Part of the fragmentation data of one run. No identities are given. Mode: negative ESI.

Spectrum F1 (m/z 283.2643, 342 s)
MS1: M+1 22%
<pre>
111.0532|4
121.0319|5
126.9049|42
139.0232|5
141.0449|3
153.0546|5
160.0274|4
163.0780|4
177.1258|5
180.1512|5
195.0425|3
211.0596|6
239.2025|4
283.2629|100
</pre>

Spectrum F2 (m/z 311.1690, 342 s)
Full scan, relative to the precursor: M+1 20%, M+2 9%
<pre>
126.9046|100
183.0120|18
184.0187|9
185.0192|3
199.0303|3
227.0607|4
229.0417|2
271.0515|15
311.1689|46
</pre>

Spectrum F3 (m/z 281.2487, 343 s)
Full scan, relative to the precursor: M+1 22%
<pre>
116.9276|27
126.9044|46
127.1205|5
138.0193|7
141.9680|5
149.0968|5
164.0819|6
178.9087|8
179.0857|5
180.9901|6
208.0618|7
221.1945|7
236.9528|9
281.2490|100
</pre>

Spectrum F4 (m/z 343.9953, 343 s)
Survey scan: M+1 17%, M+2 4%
<pre>
156.9845|16
183.9966|11
184.9420|31
185.9467|26
200.9702|32
212.0254|100
213.0248|19
226.9757|31
227.9835|66
228.0495|11
242.0447|11
256.0157|61
283.2644|66
300.0047|23
</pre>

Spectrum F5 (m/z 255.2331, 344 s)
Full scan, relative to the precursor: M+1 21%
<pre>
71.0489|6
78.9593|12
96.0438|7
99.9245|22
139.1134|6
142.9260|8
155.0508|7
183.1438|8
199.8519|10
208.0631|8
211.2056|10
213.0537|7
218.0469|6
255.2329|100
</pre>

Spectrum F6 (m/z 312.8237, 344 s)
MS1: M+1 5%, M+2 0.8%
<pre>
126.9047|100
184.0169|2
199.0308|3
227.0626|3
271.0518|14
</pre>

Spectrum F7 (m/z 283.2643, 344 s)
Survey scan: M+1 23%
<pre>
85.0296|5
102.0543|3
126.9049|46
139.9978|4
141.0642|2
154.9552|2
181.0882|3
181.1565|5
182.9775|3
190.9973|3
239.2023|2
240.1721|2
255.1248|3
283.2650|100
</pre>

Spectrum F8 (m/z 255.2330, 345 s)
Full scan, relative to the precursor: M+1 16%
<pre>
99.9236|5
100.9341|5
124.0760|4
138.0176|5
154.9585|6
158.1293|6
166.0144|7
178.9109|6
188.0373|5
189.0209|7
200.8600|4
213.0505|4
238.8533|6
255.2322|100
</pre>

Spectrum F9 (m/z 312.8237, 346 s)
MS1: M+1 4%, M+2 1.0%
<pre>
126.9047|100
199.0294|2
227.0619|3
271.0516|13
</pre>

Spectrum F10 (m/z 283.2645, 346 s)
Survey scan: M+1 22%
<pre>
83.0131|4
126.9043|37
142.9282|2
149.0226|5
152.0660|2
191.0335|3
196.0477|3
197.1533|3
214.1572|2
218.9175|4
221.0991|4
239.0542|5
274.2420|2
283.2627|100
</pre>

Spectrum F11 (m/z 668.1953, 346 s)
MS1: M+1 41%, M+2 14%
<pre>
152.9954|100
178.8844|29
236.9254|45
262.9648|24
277.9510|75
473.1198|38
481.2337|29
547.1526|46
548.1569|24
564.1615|30
565.1608|34
588.1840|65
589.1843|24
606.1922|42
</pre>

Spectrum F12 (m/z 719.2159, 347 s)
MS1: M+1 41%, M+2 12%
<pre>
152.9949|8
324.9439|18
382.9813|19
540.1540|11
541.1663|8
549.1730|16
619.2871|8
620.2977|8
683.1970|48
684.1948|17
686.2188|8
701.2005|18
702.2039|11
719.2167|100
</pre>

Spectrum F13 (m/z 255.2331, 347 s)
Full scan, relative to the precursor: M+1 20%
<pre>
82.0287|7
98.0243|5
99.0836|7
99.9275|9
100.9319|13
121.0301|5
124.0390|6
131.0832|4
138.0183|4
151.0784|5
154.9569|5
204.9046|10
235.2078|5
255.2324|100
</pre>

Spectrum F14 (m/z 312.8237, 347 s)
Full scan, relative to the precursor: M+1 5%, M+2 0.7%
<pre>
126.9047|100
199.0300|3
227.0618|5
229.0402|2
271.0516|17
</pre>

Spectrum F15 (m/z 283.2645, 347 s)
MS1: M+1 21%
<pre>
100.9330|4
107.0383|5
126.9045|42
151.0501|4
167.1419|3
174.0146|3
180.9103|3
193.0695|3
223.1343|3
225.1418|3
226.0946|3
237.2202|6
253.8122|5
283.2636|100
</pre>

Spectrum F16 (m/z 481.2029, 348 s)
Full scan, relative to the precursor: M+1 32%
<pre>
96.9595|1
128.0361|1
139.0375|1
152.9965|10
154.0020|1
211.0759|6
212.0763|1
227.1076|3
253.2182|4
283.2618|2
306.0788|1
387.1663|1
391.1158|1
481.2030|100
</pre>

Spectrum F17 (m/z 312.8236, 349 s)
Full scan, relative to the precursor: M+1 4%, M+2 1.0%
<pre>
126.9045|100
199.0304|4
227.0615|4
271.0522|16
</pre>

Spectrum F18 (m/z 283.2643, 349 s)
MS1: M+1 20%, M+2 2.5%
<pre>
93.0357|3
99.0104|10
126.0836|4
126.9051|52
160.0367|4
173.0131|4
197.0446|3
199.0654|4
211.0564|4
221.1883|3
222.1959|4
227.2062|6
237.2273|5
283.2642|100
</pre>

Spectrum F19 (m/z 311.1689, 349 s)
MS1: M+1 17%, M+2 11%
<pre>
126.9045|100
183.0110|4
199.0308|3
227.0621|3
229.0401|3
271.0513|19
311.1682|10
</pre>

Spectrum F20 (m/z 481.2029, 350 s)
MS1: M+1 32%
<pre>
100.9323|1
116.9269|1
128.0356|1
139.0061|1
152.9952|17
211.0767|5
212.0825|1
227.1067|1
253.2223|3
283.2683|2
284.2720|2
306.0796|1
437.2663|2
481.2035|100
</pre>

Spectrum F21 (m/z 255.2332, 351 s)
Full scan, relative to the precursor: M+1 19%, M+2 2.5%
<pre>
92.0120|7
93.0333|10
99.9255|12
126.0931|4
132.9704|4
186.8980|5
187.0386|4
192.9848|5
195.9510|5
198.0585|5
200.8555|7
224.0722|4
238.2228|6
255.2327|100
</pre>

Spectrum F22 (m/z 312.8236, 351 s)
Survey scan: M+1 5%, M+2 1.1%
<pre>
126.9046|100
173.9984|3
199.0305|5
227.0614|7
229.0413|2
255.2329|2
271.0516|19
272.0540|2
</pre>

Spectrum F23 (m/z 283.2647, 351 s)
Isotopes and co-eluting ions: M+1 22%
<pre>
116.9280|4
121.0314|3
126.9050|23
147.0275|4
163.0100|4
194.0129|4
197.1572|4
202.0279|5
207.0157|3
224.1639|4
225.0054|4
225.1575|4
227.2001|3
283.2644|100
</pre>

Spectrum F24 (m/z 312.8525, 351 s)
<pre>
126.9046|100
199.0307|4
227.0626|3
229.0408|2
271.0516|17
</pre>

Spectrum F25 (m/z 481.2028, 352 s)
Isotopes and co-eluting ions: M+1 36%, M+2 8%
<pre>
96.9694|3
116.9269|2
128.0345|2
143.0455|3
152.9947|26
211.0760|4
227.1093|3
254.0789|5
280.9368|2
283.2652|4
315.0501|1
325.1840|2
437.2650|4
481.2029|100
</pre>

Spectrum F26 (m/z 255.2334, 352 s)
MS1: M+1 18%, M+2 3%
<pre>
78.9600|5
85.0282|6
98.0107|8
99.9255|11
101.0215|7
116.9315|7
121.0537|7
139.0219|5
151.9420|6
161.0378|9
178.9074|6
194.9350|8
197.0077|5
255.2331|100
</pre>

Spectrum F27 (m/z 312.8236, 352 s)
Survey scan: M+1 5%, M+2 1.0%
<pre>
126.9047|100
199.0305|3
227.0617|3
271.0518|15
</pre>

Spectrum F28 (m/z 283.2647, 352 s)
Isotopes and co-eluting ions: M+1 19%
<pre>
87.0068|4
101.9314|4
118.9332|4
120.0211|5
121.0080|5
126.9041|57
127.1668|4
149.0744|4
151.0494|4
185.0259|5
206.9989|4
253.8147|4
265.1131|4
283.2644|100
</pre>

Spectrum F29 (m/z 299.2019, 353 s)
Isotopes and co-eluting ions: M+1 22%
<pre>
126.9051|2
138.9464|1
151.8656|3
156.8953|1
178.0486|2
187.0844|2
197.0044|3
213.0140|2
213.0859|2
225.2210|2
241.0101|2
243.0450|3
254.0470|5
299.2028|100
</pre>

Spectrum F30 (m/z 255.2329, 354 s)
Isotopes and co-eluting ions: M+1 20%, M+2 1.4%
<pre>
78.9582|7
97.0667|6
99.9255|13
100.9333|5
116.9287|10
136.0377|5
136.9481|5
138.9482|6
160.9976|7
176.9551|5
197.0080|6
197.0568|5
211.2073|6
255.2343|100
</pre>

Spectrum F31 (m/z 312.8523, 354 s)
<pre>
126.9046|100
199.0297|4
227.0609|3
271.0516|16
</pre>

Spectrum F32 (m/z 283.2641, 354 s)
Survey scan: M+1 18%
<pre>
93.0349|4
121.0185|5
123.0822|2
126.9053|36
159.0788|2
173.0618|4
195.0461|4
197.2273|3
203.9339|3
213.0618|3
227.2040|3
265.1870|3
266.2570|2
283.2647|100
</pre>

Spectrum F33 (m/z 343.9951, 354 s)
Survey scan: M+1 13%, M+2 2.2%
<pre>
113.0719|20
168.9819|26
184.9403|39
200.9741|76
212.0242|100
212.7834|19
226.9756|89
227.9838|97
245.9943|18
256.0156|90
257.0181|55
283.2669|55
300.0044|41
343.9978|59
</pre>

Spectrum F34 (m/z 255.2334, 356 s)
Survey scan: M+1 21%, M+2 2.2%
<pre>
79.9557|3
98.0019|6
99.0443|4
99.9252|21
111.0793|5
112.0056|5
113.0243|4
118.9373|5
133.0138|5
134.0244|4
153.0013|6
158.9888|4
209.1867|4
255.2320|100
</pre>

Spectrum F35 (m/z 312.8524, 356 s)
<pre>
126.9046|100
126.9685|2
199.0308|5
227.0618|4
229.0412|3
271.0518|16
272.0549|2
</pre>

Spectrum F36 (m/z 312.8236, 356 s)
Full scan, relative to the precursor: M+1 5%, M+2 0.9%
<pre>
126.9045|100
199.0304|4
227.0626|4
271.0520|15
</pre>

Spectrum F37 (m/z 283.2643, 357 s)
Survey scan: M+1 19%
<pre>
81.8733|3
100.9240|4
113.0264|5
123.0437|4
126.9042|26
150.0215|4
169.1640|4
182.1654|3
188.0041|3
211.0473|3
225.0222|4
239.2415|4
241.2204|3
283.2645|100
</pre>

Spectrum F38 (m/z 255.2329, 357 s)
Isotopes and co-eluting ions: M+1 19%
<pre>
99.9257|11
100.9339|5
108.0104|5
112.9339|8
114.0225|5
121.0291|7
135.0100|5
152.0012|4
154.9509|5
178.9604|7
186.8973|5
238.8723|5
239.9834|6
255.2328|100
</pre>

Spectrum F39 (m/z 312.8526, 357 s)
<pre>
126.9046|100
199.0305|4
227.0618|4
271.0515|16
</pre>

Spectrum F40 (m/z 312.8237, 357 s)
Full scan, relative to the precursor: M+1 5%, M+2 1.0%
<pre>
126.9047|100
172.0201|2
199.0304|4
227.0609|5
229.0414|3
271.0516|22
272.0536|2
</pre>

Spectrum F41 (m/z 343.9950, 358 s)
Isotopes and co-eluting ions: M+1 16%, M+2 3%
<pre>
168.9689|24
184.9424|18
185.9485|45
200.9724|78
212.0259|95
226.9749|26
227.9839|56
256.0153|100
257.0191|26
283.2666|36
284.0108|18
284.2685|37
300.0098|27
343.9960|25
</pre>

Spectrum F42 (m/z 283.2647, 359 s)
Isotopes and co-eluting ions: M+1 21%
<pre>
76.0533|1
100.9323|2
111.0087|4
116.9279|4
122.0866|2
123.0418|3
126.9044|45
155.0109|2
163.8943|2
165.0301|3
182.8287|1
186.0314|3
227.2026|7
283.2647|100
</pre>

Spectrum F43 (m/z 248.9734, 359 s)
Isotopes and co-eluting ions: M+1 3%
<pre>
78.9574|4
92.0237|4
94.0061|2
100.9326|6
105.0341|3
106.0285|4
123.0312|4
124.0027|4
126.9039|4
154.8689|2
188.0069|5
196.9153|6
220.1843|3
248.9734|100
</pre>

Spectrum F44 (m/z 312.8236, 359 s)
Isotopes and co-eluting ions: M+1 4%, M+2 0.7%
<pre>
126.9046|100
199.0308|4
227.0612|6
229.0404|2
271.0516|21
272.0537|2
</pre>

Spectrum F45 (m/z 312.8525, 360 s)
<pre>
126.9046|100
199.0311|3
227.0615|4
229.0406|3
271.0513|15
</pre>

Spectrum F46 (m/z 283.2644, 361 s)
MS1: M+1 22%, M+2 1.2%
<pre>
101.0240|3
126.9043|37
127.1403|3
171.0132|3
212.2004|2
222.1532|4
223.9588|2
225.0451|3
227.2029|21
250.0155|3
266.2144|3
266.2590|3
268.0974|3
283.2645|100
</pre>

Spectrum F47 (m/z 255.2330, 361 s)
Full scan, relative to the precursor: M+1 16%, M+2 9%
<pre>
78.9583|4
99.9258|12
105.0455|9
121.0277|8
143.0465|6
154.9563|9
157.0660|8
186.8979|6
186.9192|11
213.1313|7
220.8669|9
225.0135|11
239.0827|5
255.2332|100
</pre>

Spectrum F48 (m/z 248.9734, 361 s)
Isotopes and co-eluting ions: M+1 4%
<pre>
80.9654|6
117.0192|4
120.9758|5
121.0481|6
137.0377|7
147.0094|4
159.0450|5
165.0637|6
178.9056|4
179.0703|7
207.1770|5
220.9871|5
221.0804|6
248.9737|100
</pre>

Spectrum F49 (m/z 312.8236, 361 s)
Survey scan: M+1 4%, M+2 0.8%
<pre>
126.9046|100
199.0299|3
227.0617|3
229.0409|2
271.0515|12
</pre>

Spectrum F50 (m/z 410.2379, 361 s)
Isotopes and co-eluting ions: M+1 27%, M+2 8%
<pre>
106.9798|2
124.0059|5
150.9791|1
152.9981|1
165.0086|1
225.9880|1
237.0106|1
276.0122|1
293.1840|2
325.1835|23
326.1862|4
327.1807|2
328.1771|1
410.2384|100
</pre>

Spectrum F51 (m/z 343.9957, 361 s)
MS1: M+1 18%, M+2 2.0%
<pre>
96.9604|15
172.9785|15
181.9786|19
183.9931|21
184.9412|27
185.9477|25
212.0253|71
213.0327|15
226.9744|14
227.9852|71
256.0165|100
283.2641|39
300.0040|33
343.9941|32
</pre>

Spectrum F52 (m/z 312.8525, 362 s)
<pre>
126.9046|100
199.0303|3
227.0609|5
229.0409|3
271.0517|17
</pre>

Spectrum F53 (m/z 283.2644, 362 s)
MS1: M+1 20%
<pre>
109.0277|3
116.9316|3
126.9051|32
136.0398|3
151.0395|4
157.0368|7
178.9909|3
195.1003|4
207.0825|3
207.1767|4
227.2015|86
243.0767|4
258.0229|3
283.2640|100
</pre>

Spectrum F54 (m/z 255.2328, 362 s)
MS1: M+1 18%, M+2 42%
<pre>
78.9592|4
95.9528|3
99.9236|15
100.9339|5
122.0237|7
136.9382|3
154.9610|4
190.0890|4
199.0029|5
200.8591|6
225.0173|6
236.9282|5
238.2253|8
255.2343|100
</pre>

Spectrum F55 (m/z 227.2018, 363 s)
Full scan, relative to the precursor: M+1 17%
<pre>
83.0504|4
96.0090|3
99.9259|21
122.9935|2
123.0082|3
125.0585|4
139.1104|4
150.8726|3
153.9464|3
158.0607|7
181.0594|4
182.1277|5
185.0459|3
227.2014|100
</pre>

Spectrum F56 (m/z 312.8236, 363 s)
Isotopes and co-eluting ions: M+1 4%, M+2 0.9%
<pre>
126.9046|100
199.0296|3
227.0619|6
229.0408|3
271.0514|15
</pre>

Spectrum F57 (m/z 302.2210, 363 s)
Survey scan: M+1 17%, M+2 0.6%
<pre>
116.9279|20
124.0005|25
128.0370|47
135.0322|26
138.9440|22
141.0157|21
150.0210|21
156.9421|24
173.0970|20
203.1811|43
240.0562|21
257.2299|100
261.0429|21
302.2173|22
</pre>

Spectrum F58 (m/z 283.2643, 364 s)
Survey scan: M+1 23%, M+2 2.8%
<pre>
102.0558|4
108.0186|5
110.0960|4
126.9057|49
166.0680|4
188.1789|4
197.0726|4
208.9970|4
215.0598|5
227.2028|54
245.0290|5
245.7466|4
253.8105|4
283.2632|100
</pre>

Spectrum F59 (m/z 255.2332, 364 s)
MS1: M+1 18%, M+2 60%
<pre>
99.9259|9
136.9504|5
136.9711|4
137.0244|5
137.9512|6
148.0394|5
155.0475|4
167.0524|5
168.0295|4
178.9613|4
178.9978|7
197.1279|5
211.0387|6
255.2325|100
</pre>

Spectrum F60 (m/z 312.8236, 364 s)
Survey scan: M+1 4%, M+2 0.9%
<pre>
126.9046|100
199.0309|6
227.0615|6
229.0420|3
271.0513|19
</pre>

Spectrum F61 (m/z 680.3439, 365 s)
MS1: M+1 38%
<pre>
152.9958|59
283.2628|19
284.2700|8
325.1846|9
419.2584|15
437.2687|100
438.2718|23
495.2467|5
593.3096|41
594.3179|21
620.5988|4
636.3519|8
637.3200|5
680.3430|45
</pre>

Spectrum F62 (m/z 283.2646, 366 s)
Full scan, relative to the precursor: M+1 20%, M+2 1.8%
<pre>
100.9346|5
113.0969|3
123.0065|4
126.9048|35
126.9534|3
142.9699|4
165.0583|3
174.0191|3
183.1772|4
199.1498|5
209.0584|5
227.2013|30
238.0708|4
283.2649|100
</pre>

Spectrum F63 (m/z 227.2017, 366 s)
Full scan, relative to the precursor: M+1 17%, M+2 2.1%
<pre>
81.0199|9
96.9610|8
99.9277|34
100.9327|17
115.9927|9
117.0230|10
122.0234|11
126.0257|9
156.8942|17
159.8889|8
166.0147|11
183.1792|8
212.0379|13
227.2025|100
</pre>

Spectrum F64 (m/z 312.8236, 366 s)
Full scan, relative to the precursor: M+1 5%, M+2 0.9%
<pre>
126.9046|100
173.9990|3
199.0305|5
227.0623|6
229.0414|3
271.0517|21
272.0561|2
</pre>

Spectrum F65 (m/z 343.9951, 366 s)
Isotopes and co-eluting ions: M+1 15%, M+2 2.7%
<pre>
142.9660|23
168.9825|17
183.9932|49
184.9407|63
185.9489|46
200.9742|37
212.0244|74
226.9747|41
227.9837|47
256.0148|100
257.0188|18
281.2676|17
283.2624|30
300.0053|84
</pre>

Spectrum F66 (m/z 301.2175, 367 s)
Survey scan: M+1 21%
<pre>
106.0411|85
139.8936|78
141.0164|77
141.0911|77
172.0539|96
173.0447|82
174.0520|84
225.9426|63
235.1759|66
257.2292|97
262.2192|100
265.1895|78
282.9893|63
292.0313|61
</pre>

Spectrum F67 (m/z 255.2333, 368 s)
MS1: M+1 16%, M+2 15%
<pre>
97.1292|4
99.9250|32
127.0380|5
141.0375|5
141.0567|9
151.0793|8
197.0070|14
198.9691|4
200.8581|5
215.9000|5
221.1232|5
229.0234|7
239.0153|6
255.2331|100
</pre>

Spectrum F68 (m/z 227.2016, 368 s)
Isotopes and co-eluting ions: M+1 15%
<pre>
99.0209|6
99.9258|21
101.0376|14
114.0119|10
124.9697|12
126.9042|16
149.0068|6
154.9468|16
156.0290|8
156.8943|11
167.0059|8
183.0314|12
187.0161|6
227.2013|100
</pre>

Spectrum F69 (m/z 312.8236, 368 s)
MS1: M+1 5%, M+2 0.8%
<pre>
126.9046|100
199.0304|3
227.0621|3
271.0514|13
</pre>

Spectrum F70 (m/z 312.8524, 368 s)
<pre>
126.9047|100
199.0299|5
227.0624|3
229.0414|3
271.0514|18
272.0552|2
</pre>

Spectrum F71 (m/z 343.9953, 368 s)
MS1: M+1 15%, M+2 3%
<pre>
100.9334|21
172.9790|18
183.9937|21
184.9413|52
185.9489|23
200.9718|55
212.0237|86
226.9768|18
227.9850|67
256.0161|100
257.0161|24
283.2657|49
300.0062|72
343.9938|28
</pre>

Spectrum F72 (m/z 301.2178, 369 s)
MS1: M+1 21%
<pre>
95.0247|38
120.0299|37
120.0575|42
144.8905|39
153.0176|46
156.8983|58
169.0533|42
175.0499|48
189.1281|40
198.9975|65
217.9852|43
241.2167|48
243.0425|100
271.2278|45
</pre>

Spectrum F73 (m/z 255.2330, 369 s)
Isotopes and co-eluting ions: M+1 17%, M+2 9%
<pre>
99.9261|24
111.0816|6
123.9507|7
127.9964|7
162.9489|4
166.0464|6
170.0603|7
195.1359|10
195.1746|6
199.0043|5
200.8600|11
205.9430|5
237.8743|8
255.2330|100
</pre>

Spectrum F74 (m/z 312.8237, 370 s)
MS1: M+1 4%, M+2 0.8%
<pre>
126.9047|100
199.0300|5
227.0614|5
229.0411|2
271.0519|15
272.0546|3
</pre>

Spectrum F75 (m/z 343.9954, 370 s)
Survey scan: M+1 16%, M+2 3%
<pre>
78.9581|15
132.0441|16
168.9817|18
184.9412|50
185.9492|30
200.9722|44
212.0246|98
226.9746|63
227.9850|60
254.0124|21
256.0158|100
283.2660|55
300.0053|57
301.0074|31
</pre>

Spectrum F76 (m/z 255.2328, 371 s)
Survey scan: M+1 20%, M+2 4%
<pre>
71.0520|8
79.9563|8
97.9310|8
99.9254|17
108.0101|7
110.9348|13
116.9279|7
122.0217|8
134.0717|7
186.0418|8
194.9349|10
200.8567|10
239.1282|10
255.2338|100
</pre>

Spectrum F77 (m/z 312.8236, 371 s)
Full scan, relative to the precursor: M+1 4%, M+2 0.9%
<pre>
126.9046|100
199.0301|3
227.0616|4
271.0518|13
</pre>

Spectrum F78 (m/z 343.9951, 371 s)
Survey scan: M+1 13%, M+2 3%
<pre>
183.9937|22
184.9405|46
200.9719|44
201.9755|20
212.0259|60
226.9759|40
227.9836|50
228.9854|19
242.0006|16
256.0138|100
283.2633|55
284.2689|23
285.2656|19
300.0045|36
</pre>

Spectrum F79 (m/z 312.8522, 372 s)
<pre>
126.9046|100
227.0627|2
271.0513|10
</pre>

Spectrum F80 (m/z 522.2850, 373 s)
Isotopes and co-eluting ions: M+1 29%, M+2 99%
<pre>
140.0118|4
152.9953|70
171.0066|5
191.1798|5
214.0482|19
229.1961|16
230.1994|4
283.2432|100
283.3448|4
284.2475|19
327.2337|90
328.2364|17
435.2524|21
436.2557|7
</pre>

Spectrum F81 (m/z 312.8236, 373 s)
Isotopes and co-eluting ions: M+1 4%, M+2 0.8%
<pre>
126.9047|100
227.0612|3
271.0520|10
</pre>

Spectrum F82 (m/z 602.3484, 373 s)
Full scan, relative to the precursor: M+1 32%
<pre>
205.1960|2
242.0784|4
259.2443|13
260.2481|2
303.2331|100
303.3340|2
304.2366|26
305.2408|3
306.0778|2
528.3112|42
529.3125|14
530.3197|4
</pre>

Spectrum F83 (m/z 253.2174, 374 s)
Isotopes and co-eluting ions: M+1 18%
<pre>
95.0501|1
108.0518|1
121.0288|1
126.9052|7
136.9462|1
150.0557|2
151.0385|1
151.9971|1
173.0357|1
190.9819|1
197.0025|1
212.1382|1
237.1871|1
253.2175|100
</pre>

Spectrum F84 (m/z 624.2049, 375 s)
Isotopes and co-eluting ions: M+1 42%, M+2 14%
<pre>
152.9956|79
205.9325|20
279.9699|45
283.2436|66
327.2333|81
328.2368|26
437.2686|80
438.2719|23
524.2976|19
552.3090|100
553.3127|20
588.1823|25
606.1970|26
624.2062|38
</pre>

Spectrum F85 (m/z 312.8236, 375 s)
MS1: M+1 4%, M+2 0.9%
<pre>
126.9047|100
199.0298|5
227.0620|3
253.2178|6
271.0519|14
</pre>

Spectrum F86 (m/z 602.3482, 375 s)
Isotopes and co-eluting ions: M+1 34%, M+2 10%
<pre>
152.9956|3
205.1970|3
242.0813|5
259.2427|9
260.2472|3
303.2334|100
304.2371|25
305.2383|4
306.0738|3
524.2779|3
528.3111|30
529.3152|14
530.3187|5
</pre>

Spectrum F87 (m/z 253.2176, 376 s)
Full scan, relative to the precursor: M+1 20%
<pre>
92.0511|1
98.0091|2
112.0431|1
125.0771|1
125.0950|1
126.9049|9
136.9686|1
183.1755|1
209.1396|1
212.0723|1
224.0788|1
226.0223|1
238.2257|1
253.2174|100
</pre>

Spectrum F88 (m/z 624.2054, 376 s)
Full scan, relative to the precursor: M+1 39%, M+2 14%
<pre>
152.9956|51
279.9685|25
283.2432|46
327.2335|53
328.2352|14
437.2676|56
438.2705|14
524.2976|16
552.3114|100
553.3153|26
588.1858|20
589.1874|14
606.1910|20
624.2037|25
</pre>

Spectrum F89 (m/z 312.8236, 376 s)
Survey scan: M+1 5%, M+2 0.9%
<pre>
126.9046|100
199.0309|3
227.0617|2
253.2166|7
271.0514|12
</pre>

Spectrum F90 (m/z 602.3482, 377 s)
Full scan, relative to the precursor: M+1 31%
<pre>
152.9950|7
205.1943|2
242.0800|3
259.2432|12
303.2330|100
303.3333|2
304.2365|22
305.2410|4
306.0776|3
327.2338|3
339.0832|2
524.2768|5
528.3119|47
529.3129|11
</pre>

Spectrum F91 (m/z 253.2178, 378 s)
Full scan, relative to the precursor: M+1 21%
<pre>
108.0458|1
112.0389|2
121.1015|2
124.9311|1
126.9055|5
136.9393|1
151.9978|1
166.0502|1
178.9975|1
191.0465|1
194.9370|1
196.0185|2
235.2066|1
253.2176|100
</pre>
